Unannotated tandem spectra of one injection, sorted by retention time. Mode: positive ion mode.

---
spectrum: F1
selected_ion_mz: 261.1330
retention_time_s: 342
mz_array: [82.026, 83.085, 130.052, 164.919, 183.092, 184.096, 192.131, 200.060, 214.752, 221.153, 223.855]
intensity_array: [828, 872, 800, 671, 414, 1000, 314, 114, 71, 700, 71]

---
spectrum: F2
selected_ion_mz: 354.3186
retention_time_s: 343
mz_array: [89.041, 92.103, 136.074, 153.132, 153.169, 168.044, 178.995, 189.079, 211.183, 212.164, 226.950, 239.178, 244.129, 250.272, 253.228, 268.075, 275.149, 277.333, 295.009, 306.904, 311.161, 312.038, 325.322, 330.131, 331.200, 331.305, 335.164, 337.313]
intensity_array: [522, 678, 489, 511, 522, 667, 567, 711, 522, 645, 489, 700, 478, 522, 667, 755, 478, 489, 733, 600, 478, 478, 511, 467, 978, 1000, 544, 867]

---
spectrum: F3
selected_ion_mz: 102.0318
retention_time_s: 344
mz_array: [79.016, 88.024, 90.997, 91.024, 97.027, 99.023, 99.994]
intensity_array: [1000, 946, 272, 690, 603, 288, 76]

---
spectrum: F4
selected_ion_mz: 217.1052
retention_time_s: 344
mz_array: [87.041, 97.989, 115.926, 133.102, 133.967, 158.928, 160.017, 160.095, 171.905, 173.104, 174.987, 188.054, 198.204, 210.071, 217.105]
intensity_array: [239, 179, 307, 151, 298, 234, 170, 110, 23, 161, 179, 261, 234, 23, 1000]

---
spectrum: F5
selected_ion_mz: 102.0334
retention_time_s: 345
mz_array: [79.017, 81.013, 87.996, 88.023, 91.026, 97.027, 99.859]
intensity_array: [518, 148, 124, 1000, 135, 130, 57]

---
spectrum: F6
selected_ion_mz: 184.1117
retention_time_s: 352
mz_array: [95.082, 105.033, 106.064, 107.074, 115.962, 116.971, 117.979, 121.066, 124.032, 124.086, 125.034, 125.064, 125.987, 126.990, 128.983, 134.013, 143.918, 143.954, 143.992, 159.972, 160.995, 162.008, 163.002, 163.108, 166.080, 180.012, 184.115]
intensity_array: [291, 399, 209, 216, 439, 311, 358, 263, 412, 135, 378, 358, 236, 223, 223, 216, 304, 392, 169, 689, 182, 372, 378, 311, 277, 135, 1000]

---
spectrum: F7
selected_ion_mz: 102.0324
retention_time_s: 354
mz_array: [79.017, 88.022, 90.942, 91.029, 97.029]
intensity_array: [626, 1000, 54, 195, 495]

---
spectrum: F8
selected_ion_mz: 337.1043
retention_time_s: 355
mz_array: [89.054, 133.968, 135.052, 156.177, 185.161, 196.871, 200.953, 204.097, 233.039, 243.166, 247.235, 262.152, 264.197, 275.206, 276.084, 277.298, 292.291, 304.257, 313.256, 319.284, 320.280, 320.856, 337.102]
intensity_array: [325, 319, 238, 225, 275, 288, 381, 294, 306, 94, 81, 300, 288, 337, 406, 175, 181, 194, 431, 250, 175, 31, 1000]

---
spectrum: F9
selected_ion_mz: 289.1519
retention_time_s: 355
mz_array: [144.916, 146.074, 160.027, 161.815, 167.139, 169.095, 172.993, 178.882, 188.067, 204.936, 209.932, 212.234, 215.030, 219.169, 223.990, 228.960, 238.897, 251.104, 253.213, 289.152]
intensity_array: [49, 291, 612, 49, 485, 553, 592, 49, 194, 573, 340, 301, 534, 388, 660, 107, 592, 223, 340, 1000]

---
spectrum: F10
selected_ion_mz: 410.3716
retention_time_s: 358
mz_array: [138.133, 164.150, 209.184, 214.931, 233.079, 236.069, 254.274, 259.081, 276.246, 289.169, 297.247, 297.281, 300.751, 301.140, 306.282, 315.078, 320.258, 327.195, 328.202, 336.936, 337.192, 339.353, 358.872, 363.311, 363.353, 371.163, 372.966, 376.317]
intensity_array: [555, 655, 566, 566, 678, 489, 500, 500, 722, 500, 666, 444, 444, 600, 533, 467, 544, 478, 433, 566, 455, 500, 433, 522, 489, 1000, 433, 789]

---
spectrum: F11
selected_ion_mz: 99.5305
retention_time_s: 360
mz_array: [87.003, 87.999, 97.030, 97.989]
intensity_array: [282, 493, 1000, 528]

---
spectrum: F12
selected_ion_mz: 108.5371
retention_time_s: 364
mz_array: [90.942, 96.009, 98.014, 105.014, 106.866]
intensity_array: [413, 635, 920, 1000, 79]

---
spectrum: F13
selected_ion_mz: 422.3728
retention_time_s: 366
mz_array: [187.117, 199.188, 253.844, 264.227, 271.224, 295.195, 307.093, 313.217, 319.296, 321.313, 329.180, 337.269, 341.974, 347.278, 348.323, 350.346, 351.358, 376.322, 376.369, 377.316, 388.934, 392.180, 393.345, 395.356, 404.244, 405.349, 418.836, 422.372]
intensity_array: [232, 203, 198, 222, 227, 193, 198, 227, 217, 251, 324, 309, 237, 242, 275, 285, 198, 478, 227, 329, 295, 227, 246, 213, 198, 193, 198, 1000]

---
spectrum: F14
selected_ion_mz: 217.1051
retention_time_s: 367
mz_array: [98.929, 127.111, 130.994, 131.082, 136.933, 147.989, 152.905, 161.005, 161.138, 164.092, 175.943, 175.961, 192.996, 198.103, 199.104, 203.144, 217.106]
intensity_array: [25, 269, 178, 259, 315, 244, 25, 213, 25, 25, 122, 300, 173, 300, 218, 234, 1000]

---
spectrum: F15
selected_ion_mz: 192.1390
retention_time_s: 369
mz_array: [93.069, 110.003, 119.049, 124.092, 133.964, 134.096, 137.059, 164.988, 167.977, 169.992, 171.874, 175.040, 175.114, 178.067, 178.965, 192.141]
intensity_array: [305, 198, 353, 321, 241, 300, 203, 230, 321, 235, 27, 364, 289, 225, 235, 1000]

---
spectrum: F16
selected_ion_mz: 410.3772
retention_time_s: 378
mz_array: [93.071, 107.963, 136.827, 158.924, 199.094, 210.098, 226.110, 252.232, 259.243, 277.258, 299.190, 316.296, 322.318, 327.093, 348.326, 365.358, 365.988, 367.335, 370.203, 371.152, 371.172, 387.953, 389.749, 392.350, 395.232, 395.362, 404.879, 410.379]
intensity_array: [512, 226, 435, 250, 214, 322, 357, 220, 417, 238, 244, 262, 244, 369, 232, 226, 250, 250, 315, 214, 303, 244, 447, 333, 298, 256, 256, 1000]

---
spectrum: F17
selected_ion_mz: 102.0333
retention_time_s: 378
mz_array: [79.018, 85.028, 88.023, 88.056, 91.000, 93.058, 97.028, 100.031]
intensity_array: [363, 263, 1000, 68, 290, 237, 326, 111]

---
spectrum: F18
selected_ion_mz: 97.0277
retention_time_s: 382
mz_array: [77.600, 78.003, 87.006]
intensity_array: [56, 1000, 400]

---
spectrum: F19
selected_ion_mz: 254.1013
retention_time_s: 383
mz_array: [87.047, 97.103, 116.999, 125.064, 129.051, 147.113, 153.061, 168.167, 172.095, 172.122, 195.972, 210.932, 214.126, 220.116, 235.191, 239.154, 243.996, 246.967, 248.003, 254.100]
intensity_array: [260, 221, 327, 269, 216, 212, 327, 284, 1000, 82, 279, 144, 183, 120, 226, 452, 255, 264, 341, 827]

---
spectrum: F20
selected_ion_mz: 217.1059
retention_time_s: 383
mz_array: [78.931, 92.894, 106.062, 115.849, 126.977, 151.980, 156.937, 158.081, 170.153, 174.982, 201.079, 217.104]
intensity_array: [331, 100, 285, 38, 392, 369, 562, 377, 285, 131, 577, 1000]

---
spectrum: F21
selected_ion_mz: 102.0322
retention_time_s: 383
mz_array: [79.016, 84.956, 88.024, 91.022, 95.133, 97.027, 100.036]
intensity_array: [723, 115, 1000, 295, 84, 269, 225]

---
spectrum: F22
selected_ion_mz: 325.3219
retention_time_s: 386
mz_array: [123.120, 125.133, 127.035, 131.089, 139.042, 159.008, 191.062, 209.076, 213.233, 230.054, 230.996, 237.094, 255.243, 262.920, 266.222, 267.999, 268.103, 275.145, 277.846, 283.281, 285.984, 289.042, 309.164, 323.277, 325.321]
intensity_array: [13, 162, 128, 136, 152, 141, 130, 109, 144, 128, 37, 120, 51, 69, 82, 74, 74, 106, 101, 56, 165, 109, 69, 125, 1000]

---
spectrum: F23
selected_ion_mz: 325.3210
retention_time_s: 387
mz_array: [76.054, 114.917, 133.086, 163.105, 164.989, 187.117, 224.118, 226.066, 231.044, 242.159, 250.978, 257.136, 265.329, 267.133, 280.166, 281.255, 283.173, 283.270, 284.962, 285.163, 289.227, 307.261, 319.118, 320.138, 320.942, 320.999, 323.315, 325.320]
intensity_array: [219, 151, 214, 94, 219, 245, 245, 276, 203, 161, 120, 68, 328, 125, 172, 193, 208, 276, 281, 73, 146, 234, 328, 167, 188, 250, 370, 1000]

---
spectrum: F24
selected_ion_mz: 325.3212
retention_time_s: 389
mz_array: [164.931, 177.118, 182.151, 182.189, 199.771, 212.139, 215.982, 231.113, 237.005, 258.022, 261.895, 265.939, 266.912, 267.123, 267.748, 301.071, 304.025, 323.344, 325.320]
intensity_array: [250, 20, 164, 217, 66, 176, 20, 61, 111, 188, 164, 37, 102, 176, 102, 205, 152, 168, 1000]

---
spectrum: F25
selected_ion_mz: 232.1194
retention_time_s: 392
mz_array: [125.068, 130.088, 151.123, 161.073, 164.151, 172.097, 172.983, 173.098, 190.102, 190.977, 222.954, 232.118]
intensity_array: [240, 449, 258, 258, 419, 1000, 293, 365, 245, 305, 270, 299]

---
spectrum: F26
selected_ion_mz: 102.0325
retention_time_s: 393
mz_array: [79.018, 88.023, 88.074, 88.094, 89.050, 89.077, 91.035, 97.026, 98.030, 99.131, 99.861]
intensity_array: [512, 1000, 93, 88, 141, 98, 137, 346, 244, 88, 117]

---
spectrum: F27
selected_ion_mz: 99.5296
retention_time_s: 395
mz_array: [88.023, 96.013, 97.028]
intensity_array: [597, 1000, 254]

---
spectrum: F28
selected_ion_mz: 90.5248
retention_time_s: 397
mz_array: [79.020, 80.016, 88.022, 88.387, 88.535, 90.526]
intensity_array: [417, 391, 1000, 119, 66, 464]

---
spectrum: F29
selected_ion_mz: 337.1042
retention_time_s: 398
mz_array: [101.031, 107.967, 109.100, 126.948, 151.101, 155.119, 167.183, 170.052, 172.095, 175.116, 183.103, 195.101, 200.000, 203.068, 240.939, 241.236, 243.899, 275.029, 278.290, 291.199, 296.892, 299.089, 310.217, 319.283, 321.203, 335.166, 335.224, 337.108]
intensity_array: [226, 256, 298, 351, 315, 286, 327, 256, 274, 280, 322, 411, 274, 107, 226, 274, 387, 381, 202, 214, 190, 30, 77, 607, 208, 393, 262, 1000]

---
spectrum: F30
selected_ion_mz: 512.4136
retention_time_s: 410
mz_array: [89.069, 133.088, 134.089, 175.100, 177.110, 179.050, 196.072, 213.217, 216.988, 224.187, 236.198, 252.019, 272.145, 281.793, 296.936, 299.020, 323.198, 345.309, 350.799, 374.274, 407.328, 447.424, 450.951, 465.343, 471.371, 495.389, 496.389, 512.414]
intensity_array: [413, 913, 277, 321, 652, 239, 315, 245, 207, 228, 342, 223, 293, 207, 234, 212, 212, 234, 261, 272, 386, 255, 234, 255, 299, 701, 446, 1000]

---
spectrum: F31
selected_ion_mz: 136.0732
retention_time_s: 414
mz_array: [135.046, 135.078, 135.832, 136.072]
intensity_array: [79, 158, 166, 1000]

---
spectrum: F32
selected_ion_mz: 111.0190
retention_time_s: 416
mz_array: [87.003, 88.023, 91.007, 96.005, 97.007, 97.029, 97.989, 98.959, 108.016, 109.023]
intensity_array: [825, 1000, 394, 496, 358, 949, 299, 350, 423, 496]

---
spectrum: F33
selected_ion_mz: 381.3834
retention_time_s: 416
mz_array: [127.147, 149.021, 158.019, 171.142, 177.042, 186.115, 193.063, 233.083, 240.129, 251.193, 252.234, 266.215, 268.142, 289.086, 302.285, 309.119, 313.201, 322.272, 323.245, 337.201, 359.213, 363.303, 365.305, 365.362, 376.215, 379.280, 379.802, 381.382]
intensity_array: [158, 196, 177, 174, 193, 174, 155, 208, 162, 166, 223, 208, 170, 174, 185, 185, 185, 336, 200, 151, 147, 260, 181, 174, 147, 174, 238, 1000]

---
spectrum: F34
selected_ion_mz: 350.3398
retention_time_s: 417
mz_array: [128.115, 128.142, 153.092, 186.913, 191.081, 197.055, 202.046, 208.056, 227.129, 240.088, 240.141, 259.184, 271.270, 282.110, 285.933, 288.933, 294.198, 304.268, 308.203, 309.202, 321.324, 322.313, 330.328, 333.280, 333.316, 337.109, 348.282, 350.342]
intensity_array: [282, 277, 215, 210, 169, 246, 179, 138, 226, 369, 205, 169, 292, 272, 144, 215, 282, 210, 302, 190, 487, 354, 179, 195, 231, 287, 159, 1000]

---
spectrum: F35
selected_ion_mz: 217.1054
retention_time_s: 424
mz_array: [133.927, 136.075, 142.004, 145.067, 154.893, 156.097, 157.068, 173.092, 177.112, 186.084, 215.187, 217.104]
intensity_array: [351, 394, 606, 553, 309, 426, 511, 564, 394, 458, 309, 1000]

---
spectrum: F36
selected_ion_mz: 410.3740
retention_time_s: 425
mz_array: [97.098, 121.098, 147.116, 156.057, 176.156, 177.107, 207.115, 255.235, 276.080, 282.196, 297.288, 299.121, 325.283, 340.309, 348.316, 349.331, 350.339, 353.207, 353.281, 364.319, 369.273, 376.197, 376.324, 377.317, 393.261, 393.362, 408.226, 410.372]
intensity_array: [625, 237, 277, 225, 410, 497, 358, 254, 306, 306, 283, 312, 283, 231, 254, 225, 231, 358, 231, 220, 249, 318, 301, 220, 231, 376, 225, 1000]

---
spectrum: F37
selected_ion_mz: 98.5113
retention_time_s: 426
mz_array: [87.000, 87.043]
intensity_array: [1000, 164]

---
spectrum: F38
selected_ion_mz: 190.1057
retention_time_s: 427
mz_array: [87.045, 107.061, 130.062, 130.082, 149.930, 149.966, 156.147, 160.080, 161.103, 167.974, 168.984, 175.892, 190.103]
intensity_array: [746, 955, 716, 642, 537, 702, 254, 75, 478, 1000, 343, 75, 597]

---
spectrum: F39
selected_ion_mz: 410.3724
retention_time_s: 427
mz_array: [106.027, 109.095, 114.087, 191.177, 195.123, 196.171, 196.207, 201.128, 221.164, 224.083, 233.221, 259.250, 278.243, 298.242, 300.086, 311.124, 336.218, 337.134, 339.298, 339.335, 341.106, 350.310, 350.936, 361.336, 363.247, 377.330, 393.326, 410.369]
intensity_array: [635, 688, 505, 505, 516, 527, 505, 462, 591, 505, 462, 548, 559, 537, 537, 548, 537, 613, 473, 559, 462, 548, 494, 484, 548, 570, 580, 1000]

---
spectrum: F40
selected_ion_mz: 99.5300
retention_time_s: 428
mz_array: [97.011, 97.030]
intensity_array: [1000, 753]

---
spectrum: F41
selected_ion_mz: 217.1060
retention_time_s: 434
mz_array: [82.942, 140.083, 151.973, 158.085, 166.909, 176.953, 191.129, 217.105]
intensity_array: [210, 258, 215, 237, 237, 183, 247, 1000]

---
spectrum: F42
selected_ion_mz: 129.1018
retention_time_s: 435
mz_array: [128.075, 129.051, 129.101, 129.119]
intensity_array: [217, 265, 1000, 278]

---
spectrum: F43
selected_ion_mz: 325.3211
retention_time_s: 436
mz_array: [97.097, 119.089, 133.059, 140.143, 179.007, 179.977, 183.049, 183.084, 187.202, 220.060, 221.226, 225.192, 256.111, 259.046, 263.204, 266.205, 267.209, 280.297, 282.284, 285.278, 303.284, 306.165, 306.262, 307.248, 308.144, 323.255, 323.307, 325.321]
intensity_array: [446, 475, 201, 288, 288, 295, 576, 266, 36, 36, 309, 108, 317, 374, 388, 245, 396, 237, 216, 640, 230, 475, 331, 237, 209, 460, 684, 1000]

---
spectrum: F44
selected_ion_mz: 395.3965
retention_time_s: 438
mz_array: [164.067, 169.158, 176.093, 186.172, 189.135, 189.163, 193.198, 195.118, 216.003, 233.092, 243.139, 261.217, 287.172, 302.814, 309.255, 334.170, 334.312, 351.191, 352.888, 355.226, 365.408, 368.344, 377.338, 378.336, 393.339, 393.393, 393.473, 395.398]
intensity_array: [411, 482, 500, 303, 455, 464, 268, 286, 464, 536, 357, 277, 357, 241, 286, 295, 366, 348, 303, 357, 500, 250, 1000, 303, 420, 348, 303, 875]

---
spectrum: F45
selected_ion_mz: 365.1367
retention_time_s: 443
mz_array: [90.977, 119.090, 157.131, 159.121, 172.096, 177.108, 184.951, 189.056, 219.173, 265.130, 288.232, 299.860, 303.247, 304.162, 304.255, 305.112, 305.259, 322.284, 323.113, 327.290, 337.311, 339.923, 340.044, 341.854, 347.268, 347.319, 363.204, 365.138]
intensity_array: [398, 353, 406, 293, 376, 391, 331, 384, 398, 286, 233, 406, 474, 384, 248, 398, 692, 271, 331, 233, 293, 316, 481, 376, 459, 271, 241, 1000]

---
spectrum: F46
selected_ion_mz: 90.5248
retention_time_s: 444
mz_array: [88.022]
intensity_array: [1000]

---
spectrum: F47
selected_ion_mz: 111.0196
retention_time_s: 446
mz_array: [88.022, 91.003, 97.027, 100.017, 106.013, 109.017]
intensity_array: [953, 1000, 953, 625, 969, 360]

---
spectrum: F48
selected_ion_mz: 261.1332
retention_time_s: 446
mz_array: [136.013, 165.131, 184.087, 191.142, 192.980, 203.982, 211.082, 233.126, 239.009, 245.068, 253.253, 261.133]
intensity_array: [395, 308, 70, 297, 162, 59, 178, 281, 200, 243, 27, 1000]

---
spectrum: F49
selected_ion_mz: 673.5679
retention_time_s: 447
mz_array: [133.084, 179.125, 184.981, 207.091, 210.161, 212.071, 232.173, 233.171, 272.901, 273.198, 274.209, 286.274, 308.204, 333.789, 365.230, 440.889, 443.364, 445.808, 464.166, 482.116, 525.295, 613.262, 632.259, 645.531, 670.350, 670.433, 670.569, 673.565]
intensity_array: [287, 281, 253, 224, 281, 287, 247, 253, 276, 684, 322, 236, 276, 230, 230, 299, 259, 230, 322, 305, 339, 236, 299, 264, 259, 230, 236, 1000]

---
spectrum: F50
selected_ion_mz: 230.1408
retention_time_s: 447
mz_array: [93.067, 123.118, 161.015, 172.100, 230.140]
intensity_array: [126, 684, 411, 474, 1000]

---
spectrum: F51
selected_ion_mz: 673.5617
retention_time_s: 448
mz_array: [147.118, 155.097, 193.127, 230.187, 232.176, 239.150, 250.948, 273.199, 303.919, 337.092, 343.182, 363.313, 425.164, 433.336, 436.895, 446.278, 505.759, 510.774, 521.383, 553.641, 590.427, 591.452, 612.239, 628.745, 671.401, 671.534, 671.546, 673.567]
intensity_array: [248, 150, 175, 203, 163, 146, 203, 589, 203, 228, 199, 159, 146, 179, 228, 171, 167, 179, 207, 146, 146, 211, 150, 191, 203, 159, 183, 1000]

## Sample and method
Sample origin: Pan troglodytes
MS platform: maXis
Preparation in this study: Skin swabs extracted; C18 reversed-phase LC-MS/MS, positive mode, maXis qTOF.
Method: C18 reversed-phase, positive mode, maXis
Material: skin swab
Title: Skin of the Hadza - C18-LC-MS/MS Positive Polarity
Repository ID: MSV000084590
